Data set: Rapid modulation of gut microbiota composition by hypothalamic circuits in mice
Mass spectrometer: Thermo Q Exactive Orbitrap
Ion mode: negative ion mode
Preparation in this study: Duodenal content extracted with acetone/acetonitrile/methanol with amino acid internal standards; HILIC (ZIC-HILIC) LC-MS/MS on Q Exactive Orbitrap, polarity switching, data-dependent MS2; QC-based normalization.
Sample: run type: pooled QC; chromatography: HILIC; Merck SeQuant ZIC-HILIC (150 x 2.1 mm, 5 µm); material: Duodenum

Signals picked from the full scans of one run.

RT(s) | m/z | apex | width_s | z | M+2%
1718 | 90.9908 | 4.9e4 | 42 | - | -
1718 | 137.0003 | 4.3e4 | 70 | - | -
1718 | 124.0416 | 3.4e4 | 74 | - | -
1718 | 117.9299 | 3.2e4 | 80 | - | -
1721 | 91.0275 | 2.4e5 | 13 | - | -
1721 | 205.8401 | 5.0e4 | 38 | - | -
1721 | 128.8793 | 3.7e4 | 35 | - | -
1721 | 222.9028 | 3.0e4 | 29 | - | -
1721 | 151.0160 | 2.7e4 | 64 | - | -
1724 | 410.1613 | 3.6e4 | 16 | - | -
1724 | 121.0420 | 2.6e4 | 64 | - | -
1724 | 173.0474 | 2.2e4 | 16 | - | -
1727 | 91.0281 | 2.1e5 | 16 | - | -
1727 | 467.3011 | 3.8e4 | 67 | - | -
1727 | 121.9525 | 3.4e4 | 22 | - | -
1727 | 183.0098 | 2.3e4 | 19 | - | -
1731 | 147.9713 | 4.0e4 | 227 | - | -
1731 | 134.0373 | 3.0e4 | 26 | - | -
1731 | 169.0883 | 2.6e4 | 19 | - | -
1731 | 157.8730 | 2.4e4 | 26 | - | -
1734 | 68.9958 | 8.0e5 | 55 | - | -
1734 | 84.9436 | 3.1e4 | 23 | - | -
1734 | 177.9137 | 2.9e4 | 103 | - | -
1734 | 134.9769 | 2.9e4 | 32 | - | -
1734 | 161.9146 | 2.2e4 | 23 | - | -
1734 | 266.9146 | 2.0e4 | 22 | - | -
1737 | 91.0210 | 3.9e4 | 100 | - | -
1737 | 263.8911 | 3.5e4 | 39 | - | -
1737 | 192.0344 | 3.5e4 | 109 | - | -
1737 | 120.9292 | 3.2e4 | 58 | - | -
1737 | 423.2751 | 3.1e4 | 83 | - | -
1737 | 236.0052 | 3.1e4 | 26 | - | -
1740 | 147.0311 | 5.1e4 | 138 | - | -
1740 | 146.9185 | 2.2e4 | 29 | - | -
1743 | 327.2329 | 2.8e4 | 45 | - | -
1743 | 168.8588 | 2.6e4 | 22 | - | -
1747 | 183.0051 | 9.8e4 | 45 | - | -
1747 | 173.0829 | 2.6e4 | 22 | - | -
1750 | 135.9220 | 4.2e5 | 106 | - | -
1750 | 237.8614 | 6.6e4 | 224 | - | -
1750 | 91.0183 | 3.7e4 | 45 | - | -
1750 | 119.0361 | 2.9e4 | 42 | - | -
1750 | 164.9949 | 2.6e4 | 16 | - | -
1750 | 173.0575 | 2.6e4 | 109 | - | -
1753 | 336.8159 | 3.5e4 | 83 | - | -
1756 | 91.0143 | 5.1e4 | 39 | - | -
1756 | 146.0293 | 4.7e4 | 26 | - | -
1756 | 197.0437 | 3.1e4 | 61 | - | -
1756 | 125.0257 | 2.3e4 | 48 | - | -
1759 | 124.0084 | 5.9e4 | 32 | - | -
1759 | 278.8570 | 5.3e4 | 93 | - | -
1759 | 130.0884 | 4.1e4 | 45 | - | -
1759 | 332.9163 | 2.9e4 | 29 | - | -
1759 | 101.9819 | 2.4e4 | 29 | - | -
1763 | 83.0255 | 2.8e5 | 115 | - | -
1763 | 90.9811 | 2.1e5 | 35 | - | -
1763 | 123.0213 | 4.2e4 | 83 | - | -
1763 | 279.9604 | 3.8e4 | 42 | - | -
1763 | 191.0204 | 3.4e4 | 125 | - | -
1763 | 185.0573 | 3.0e4 | 23 | - | -
1763 | 339.9274 | 2.4e4 | 32 | - | -
1766 | 128.9343 | 5.4e5 | 870 | - | -
1766 | 182.9980 | 3.1e5 | 58 | - | -
1766 | 183.0051 | 1.2e5 | 26 | - | -
1766 | 112.9911 | 6.7e4 | 61 | - | -
1766 | 90.9896 | 4.0e4 | 87 | - | -
1766 | 132.0680 | 2.8e4 | 96 | - | -
1769 | 91.0278 | 2.0e5 | 42 | - | -
1769 | 70.9461 | 7.3e4 | 61 | - | -
1769 | 92.0107 | 6.1e4 | 93 | - | -
1769 | 119.9502 | 4.5e4 | 35 | - | -
1769 | 236.0053 | 3.2e4 | 51 | - | -
1769 | 172.9424 | 3.1e4 | 13 | - | -
1769 | 201.9842 | 2.6e4 | 64 | - | -
1769 | 99.0095 | 2.4e4 | 110 | - | -
1772 | 146.9617 | 7.3e4 | 93 | - | -
1772 | 514.2835 | 5.0e4 | 93 | - | -
1772 | 229.0131 | 4.3e4 | 19 | - | -
1772 | 244.9854 | 3.3e4 | 38 | - | -
1772 | 295.8200 | 2.9e4 | 35 | - | -
1772 | 215.0331 | 2.8e4 | 19 | - | -
1772 | 322.8387 | 2.6e4 | 19 | - | -
1772 | 151.0160 | 2.1e4 | 26 | - | -
1775 | 178.0269 | 4.1e4 | 74 | - | -
1775 | 161.9147 | 2.5e4 | 29 | - | -
1775 | 403.3065 | 2.3e4 | 26 | - | -
1775 | 132.9881 | 2.0e4 | 26 | - | -
1779 | 182.9818 | 3.9e5 | 161 | - | -
1779 | 90.9814 | 1.8e5 | 45 | - | -
1779 | 90.9852 | 2.5e4 | 51 | - | -
1779 | 155.0109 | 2.2e4 | 26 | - | -
1779 | 170.0472 | 2.0e4 | 55 | - | -
1779 | 148.9812 | 2.0e4 | 32 | - | -
1782 | 140.0114 | 6.0e4 | 77 | - | -
1782 | 172.0987 | 2.6e4 | 55 | - | -
1782 | 164.9949 | 2.3e4 | 22 | - | -
1788 | 183.0010 | 1.2e5 | 22 | - | -
1788 | 295.2281 | 2.9e4 | 32 | - | -
1788 | 247.9891 | 2.6e4 | 32 | - | -
1788 | 424.1774 | 2.3e4 | 35 | - | -
1791 | 66.0097 | 3.6e5 | 154 | - | -
1791 | 182.9815 | 3.1e5 | 183 | - | -
1791 | 124.0086 | 9.3e4 | 110 | - | -
1791 | 192.0344 | 3.7e4 | 93 | - | -
1791 | 185.0232 | 2.7e4 | 145 | - | -
1791 | 154.0004 | 2.4e4 | 26 | - | -
1791 | 164.0120 | 1.8e4 | 19 | - | -
1795 | 229.0048 | 1.5e5 | 266 | - | -
1795 | 112.9910 | 7.1e4 | 84 | - | -
1795 | 134.9770 | 3.6e4 | 151 | - | -
1795 | 210.8432 | 3.4e4 | 116 | - | -
1795 | 112.9557 | 1.8e4 | 45 | - | -
1795 | 132.9895 | 1.4e4 | 32 | - | -
1798 | 137.0004 | 4.8e4 | 90 | - | -
1798 | 121.9477 | 2.2e4 | 19 | - | -
1798 | 338.8133 | 2.1e4 | 16 | - | -
1801 | 228.9013 | 4.5e4 | 206 | - | -
1801 | 150.0019 | 4.0e4 | 51 | - | -
1801 | 127.9406 | 3.4e4 | 116 | - | -
1801 | 353.2006 | 3.3e4 | 100 | - | -
1801 | 201.9978 | 2.8e4 | 145 | - | -
1801 | 158.9921 | 2.7e4 | 32 | - | -
1801 | 91.0221 | 2.5e4 | 29 | - | -
1801 | 363.8347 | 2.2e4 | 23 | - | -
1801 | 167.0473 | 2.2e4 | 55 | - | -
1804 | 183.0052 | 1.2e5 | 29 | - | -
1804 | 138.0321 | 1.0e5 | 106 | - | -
1804 | 119.9504 | 4.4e4 | 45 | - | -
1804 | 101.9819 | 2.7e4 | 29 | - | -
1804 | 780.2668 | 2.2e4 | 32 | - | -
1804 | 157.0517 | 1.9e4 | 19 | - | -
1808 | 132.9930 | 7.0e5 | 106 | - | -
1808 | 132.8691 | 6.4e5 | 32 | - | -
1808 | 83.0255 | 4.2e5 | 45 | - | -
1808 | 99.9268 | 2.7e4 | 139 | - | -
1811 | 140.9873 | 8.4e4 | 45 | - | -
1811 | 146.9737 | 5.9e4 | 39 | - | -
1811 | 253.8350 | 4.6e4 | 177 | - | -
1811 | 208.9857 | 4.2e4 | 145 | - | -
1811 | 91.0215 | 3.3e4 | 65 | - | -
1811 | 189.0779 | 3.1e4 | 74 | - | -
1811 | 188.9824 | 2.8e4 | 32 | - | -
1814 | 182.9975 | 2.9e5 | 48 | - | -
1814 | 228.9792 | 7.7e4 | 26 | - | -
1814 | 121.9526 | 3.3e4 | 106 | - | -
1814 | 124.0416 | 3.1e4 | 42 | - | -
1814 | 81.9786 | 2.5e4 | 26 | - | -
1814 | 177.0424 | 2.3e4 | 74 | - | -
1814 | 117.0571 | 2.0e4 | 35 | - | -
1814 | 365.8324 | 1.9e4 | 23 | - | -
1817 | 66.0097 | 4.0e5 | 16 | - | -
1817 | 182.9226 | 7.6e4 | 100 | - | -
1817 | 154.9998 | 3.8e4 | 184 | - | -
1817 | 129.9375 | 3.2e4 | 100 | - | -
1817 | 200.0322 | 2.9e4 | 45 | - | -
1817 | 115.0413 | 2.8e4 | 61 | - | -
1817 | 182.9652 | 2.5e4 | 29 | - | -
1817 | 189.8626 | 2.4e4 | 26 | - | -
1817 | 307.8727 | 2.1e4 | 13 | - | -
1824 | 132.9930 | 7.8e5 | 84 | - | -
1827 | 128.9343 | 7.5e5 | 126 | - | -
1827 | 182.9828 | 4.2e5 | 58 | - | -
1827 | 138.0209 | 1.1e5 | 177 | - | -
1827 | 138.0320 | 1.1e5 | 23 | - | -
1827 | 137.0004 | 5.7e4 | 48 | - | -
1827 | 195.9769 | 3.2e4 | 26 | - | -
1827 | 467.3011 | 2.7e4 | 55 | - | -
1827 | 185.0572 | 2.6e4 | 55 | - | -
1827 | 145.9248 | 2.3e4 | 39 | - | -
1827 | 154.0003 | 1.9e4 | 26 | - | -
1827 | 135.0519 | 1.7e4 | 32 | - | -
1830 | 183.0571 | 6.5e4 | 32 | - | -
1830 | 110.9866 | 2.8e4 | 26 | - | -
1830 | 164.0000 | 2.2e4 | 26 | - | -
1830 | 515.2871 | 1.8e4 | 29 | - | -
1833 | 92.9287 | 8.0e5 | 235 | - | -
1833 | 91.0274 | 1.5e5 | 35 | - | -
1833 | 215.0331 | 3.9e4 | 87 | - | -
1833 | 227.0932 | 3.3e4 | 29 | - | -
1833 | 112.8973 | 3.2e4 | 148 | - | -
1833 | 183.0131 | 2.5e4 | 71 | - | -
1836 | 154.9293 | 2.7e4 | 90 | - | -
1836 | 122.0372 | 2.7e4 | 32 | - | -
1840 | 151.0523 | 2.4e4 | 36 | - | -
1843 | 140.0113 | 6.6e4 | 68 | - | -
1843 | 61.9899 | 5.5e4 | 19 | - | -
1843 | 403.3066 | 2.4e4 | 36 | - | -
1843 | 180.9740 | 2.0e4 | 48 | - | -
1843 | 450.2853 | 1.9e4 | 29 | - | -
1846 | 82.9724 | 5.2e5 | 52 | - | -
1846 | 83.0255 | 4.5e5 | 26 | - | -
1846 | 228.9038 | 4.1e4 | 42 | - | -
1846 | 91.0177 | 4.0e4 | 74 | - | -
1846 | 120.0215 | 2.8e4 | 90 | - | -
1846 | 113.0257 | 2.6e4 | 23 | - | -
1846 | 266.1508 | 2.3e4 | 35 | - | -
1846 | 170.0471 | 2.1e4 | 29 | - | -
1846 | 205.0367 | 1.7e4 | 23 | - | -
1849 | 66.0097 | 4.3e5 | 16 | - | -
1849 | 90.9814 | 1.5e5 | 29 | - | -
